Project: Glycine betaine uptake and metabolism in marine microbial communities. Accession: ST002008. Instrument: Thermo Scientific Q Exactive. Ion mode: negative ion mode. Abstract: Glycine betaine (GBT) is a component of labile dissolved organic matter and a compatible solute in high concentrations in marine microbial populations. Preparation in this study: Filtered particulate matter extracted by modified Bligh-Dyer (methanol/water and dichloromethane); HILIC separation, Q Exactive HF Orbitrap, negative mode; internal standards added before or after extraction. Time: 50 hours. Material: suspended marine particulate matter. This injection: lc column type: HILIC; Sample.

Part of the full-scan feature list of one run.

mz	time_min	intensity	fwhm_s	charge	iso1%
133.0509	18.76	6.1e5	6	-	-
171.0668	18.76	5.5e5	7	-	-
177.0773	18.76	4.3e5	6	-	-
99.0188	18.76	3.0e5	7	-	-
187.0618	18.76	2.8e5	13	-	-
137.0346	18.76	2.4e5	12	-	-
89.0132	18.76	2.4e5	8	-	-
173.0824	18.76	2.3e5	12	-	-
139.0502	18.76	2.2e5	4	-	-
135.0553	18.76	1.8e5	9	-	-
185.0825	18.76	8.3e4	8	-	-
129.0910	18.78	1.6e5	21	-	-
129.0295	18.78	1.1e5	14	-	-
60.9795	18.81	2.3e5	8	-	-
244.9032	18.81	1.7e5	6	-	-
76.9687	18.83	1.3e5	8	-	-
133.9840	18.83	9.9e4	10	-	-
60.9565	18.84	3.2e5	15	-	-
92.0493	18.84	1.8e5	62	-	-
228.9324	18.84	6.8e4	8	-	-
161.0459	18.86	2.2e5	5	-	-
227.8910	18.86	1.6e5	9	-	-
274.9091	18.86	1.1e5	8	-	-
157.0115	18.89	1.3e5	15	-	-
123.9008	18.89	1.1e5	11	-	-
214.9332	18.90	1.6e5	6	-	-
339.9042	18.90	1.3e5	24	-	-
232.9239	18.90	1.3e5	9	-	-
191.0932	18.90	7.7e4	8	-	-
60.9570	18.95	2.3e5	6	-	-
222.9145	18.98	1.5e5	47	-	-
89.0231	18.98	1.0e5	5	-	-
190.9742	19.00	1.3e5	10	-	-
121.0508	19.02	8.8e5	13	-	-
120.0555	19.02	8.5e5	6	-	-
105.0445	19.02	8.0e5	4	-	-
123.0552	19.02	6.2e5	15	-	-
133.0508	19.02	5.9e5	5	-	-
146.0713	19.02	2.9e5	4	-	-
178.0614	19.02	2.0e5	23	-	-
191.0568	19.02	2.0e5	12	-	-
174.0665	19.02	1.9e5	5	-	-
228.0887	19.02	1.8e5	15	-	-
156.0558	19.02	1.4e5	8	-	-
293.1765	19.02	7.3e4	7	-	-
118.0399	19.03	8.0e5	5	-	-
90.0085	19.03	7.3e5	8	-	-
157.0510	19.03	6.9e5	5	-	-
159.0667	19.03	6.8e5	13	-	-
130.0399	19.03	6.4e5	6	-	-
107.0432	19.03	4.9e5	9	-	-
147.0666	19.03	4.2e5	5	-	-
187.0619	19.03	4.2e5	5	-	-
116.0243	19.03	3.7e5	5	-	-
172.0621	19.03	3.2e5	4	-	-
160.0507	19.03	3.1e5	4	-	-
144.0557	19.03	3.1e5	6	-	-
198.0778	19.03	2.9e5	6	-	-
227.8878	19.03	2.3e5	20	-	-
213.0886	19.03	2.0e5	8	-	-
210.0781	19.03	2.0e5	9	-	-
184.0621	19.03	1.9e5	10	-	-
183.0669	19.03	1.8e5	14	-	-
225.0891	19.03	1.6e5	7	-	-
142.0401	19.03	1.5e5	4	-	-
193.0723	19.03	1.4e5	8	-	-
147.0302	19.03	1.4e5	13	-	-
124.0504	19.05	3.7e5	6	-	-
164.0821	19.05	1.4e5	22	-	-
304.9203	19.05	1.1e5	23	-	-
88.0027	19.06	1.5e5	68	-	-
129.0294	19.06	9.6e4	9	-	-
166.0535	19.08	1.1e5	17	-	-
180.9573	19.09	3.6e5	40	-	-
75.9933	19.09	3.2e5	60	-	-
134.0349	19.11	9.5e5	16	-	-
66.0085	19.11	9.1e5	9	-	-
82.0286	19.11	8.9e5	11	-	-
171.0668	19.11	8.0e5	12	-	-
108.0191	19.11	6.8e5	8	-	-
110.0347	19.11	5.9e5	8	-	-
124.0505	19.11	5.9e5	8	-	-
162.0664	19.11	5.0e5	13	-	-
65.9972	19.11	4.9e5	8	-	-
149.0458	19.11	4.8e5	6	-	-
121.0396	19.11	4.8e5	5	-	-
111.0552	19.11	4.4e5	20	-	-
189.0775	19.11	4.4e5	11	-	-
93.0082	19.11	4.0e5	5	-	-
69.0081	19.11	3.1e5	8	-	-
216.0886	19.11	2.8e5	19	-	-
146.0350	19.11	2.8e5	10	-	-
164.0456	19.11	2.6e5	13	-	-
135.0553	19.11	2.6e5	26	-	-
96.0555	19.11	2.6e5	12	-	-
96.0079	19.11	2.5e5	38	-	-
139.0502	19.11	2.5e5	11	-	-
113.0345	19.11	2.4e5	8	-	-
161.0824	19.11	2.0e5	10	-	-
110.0429	19.11	1.9e5	29	-	-
